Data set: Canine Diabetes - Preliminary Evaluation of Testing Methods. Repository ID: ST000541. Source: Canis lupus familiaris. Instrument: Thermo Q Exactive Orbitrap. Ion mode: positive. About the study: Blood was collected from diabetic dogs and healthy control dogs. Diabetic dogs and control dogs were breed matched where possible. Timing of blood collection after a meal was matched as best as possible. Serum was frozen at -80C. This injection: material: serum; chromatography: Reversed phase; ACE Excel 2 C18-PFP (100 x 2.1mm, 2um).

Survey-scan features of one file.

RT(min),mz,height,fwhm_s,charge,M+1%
13.83,204.1379,5.1e5,2,1,14
13.85,89.5066,1.1e6,3,-,-
13.86,81.5204,1.1e6,3,-,-
13.86,109.0226,6.6e5,24,-,-
13.86,89.0081,5.9e5,4,-,-
13.86,116.5240,2.6e5,39,-,-
13.87,223.9878,4.0e5,134,-,-
13.87,464.3128,2.1e5,3,1,25
13.87,111.0509,2.3e5,20,-,-
13.88,84.0637,4.1e5,2,-,-
13.88,445.2551,3.1e5,2,1,29
13.89,89.5066,1.0e6,1,-,-
13.89,85.0760,5.9e5,1,-,-
13.89,411.0928,3.1e5,3,1,35
13.89,389.1108,2.8e5,3,1,34
13.91,209.1531,4.8e5,3,1,15
13.92,140.0679,6.7e5,23,1,6
13.92,108.0228,1.7e5,53,-,-
13.93,89.5066,1.0e6,2,-,-
13.93,81.5204,1.0e6,2,-,-
13.93,85.0760,5.9e5,1,-,-
13.93,84.0637,4.6e5,4,-,-
13.93,92.5032,2.5e5,8,-,-
13.93,113.0705,2.0e5,1,-,-
13.94,111.0517,2.4e5,3,-,-
13.94,509.3787,1.7e5,4,-,-
13.95,89.0081,5.9e5,3,-,-
13.95,468.3070,1.8e5,3,1,31
13.95,508.3752,6.0e5,4,-,-
13.95,91.0084,3.0e5,12,-,-
13.95,110.9897,2.6e5,9,-,-
13.96,89.5066,1.0e6,2,-,-
13.98,89.5066,1.1e6,1,-,-
13.98,85.0760,7.3e5,1,-,-
13.98,84.0637,4.2e5,2,-,-
13.98,103.0864,2.5e5,1,-,-
13.98,110.0714,4.2e5,2,-,-
13.98,113.0705,1.8e5,1,-,-
13.99,111.0526,1.9e5,2,-,-
14.00,89.5066,1.1e6,2,-,-
